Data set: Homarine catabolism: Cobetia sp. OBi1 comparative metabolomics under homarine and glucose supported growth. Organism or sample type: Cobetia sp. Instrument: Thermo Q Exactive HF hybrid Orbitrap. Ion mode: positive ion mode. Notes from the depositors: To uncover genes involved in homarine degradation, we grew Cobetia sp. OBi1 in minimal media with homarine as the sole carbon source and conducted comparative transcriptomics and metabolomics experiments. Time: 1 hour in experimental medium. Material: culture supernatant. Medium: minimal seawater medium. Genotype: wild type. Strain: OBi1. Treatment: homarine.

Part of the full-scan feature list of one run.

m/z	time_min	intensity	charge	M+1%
166.966	15.10	2.1e4	-	-
122.060	15.10	1.9e4	-	-
188.128	15.14	1.8e4	-	-
195.123	15.15	2.6e4	-	-
95.050	15.23	7.9e4	-	-
170.118	15.23	2.1e4	-	-
96.045	15.28	1.2e5	-	-
239.985	15.29	2.0e4	-	-
139.988	15.31	1.1e5	-	-
181.998	15.31	1.9e4	-	-
137.984	15.32	5.6e4	-	-
121.029	15.35	2.0e4	-	-
122.970	15.38	1.9e4	-	-
125.045	15.40	3.3e4	-	-
157.134	15.40	2.4e4	-	-
118.087	15.48	1.5e5	-	-
76.076	15.48	6.2e4	-	-
536.166	15.48	2.4e4	-	-
183.010	15.48	2.3e4	-	-
171.960	15.49	2.0e4	-	-
96.045	15.54	1.2e5	-	-
145.986	15.54	2.2e4	-	-
183.161	15.56	1.9e4	-	-
102.022	15.57	2.4e4	-	-
71.061	15.59	1.3e5	-	-
354.337	15.60	4.1e4	-	-
96.045	15.62	1.9e5	-	-
117.114	15.62	7.9e4	-	-
180.109	15.62	4.8e4	-	-
282.031	15.62	2.1e4	-	-
157.074	15.62	2.0e4	-	-
314.147	15.62	1.9e4	-	-
83.086	15.63	4.5e4	-	-
167.047	15.66	4.3e4	-	-
227.365	15.66	2.6e4	-	-
126.078	15.66	2.3e4	-	-
166.050	15.66	2.3e4	-	-
329.280	15.66	2.0e4	-	-
247.166	15.66	2.0e4	-	-
127.076	15.66	2.0e4	-	-
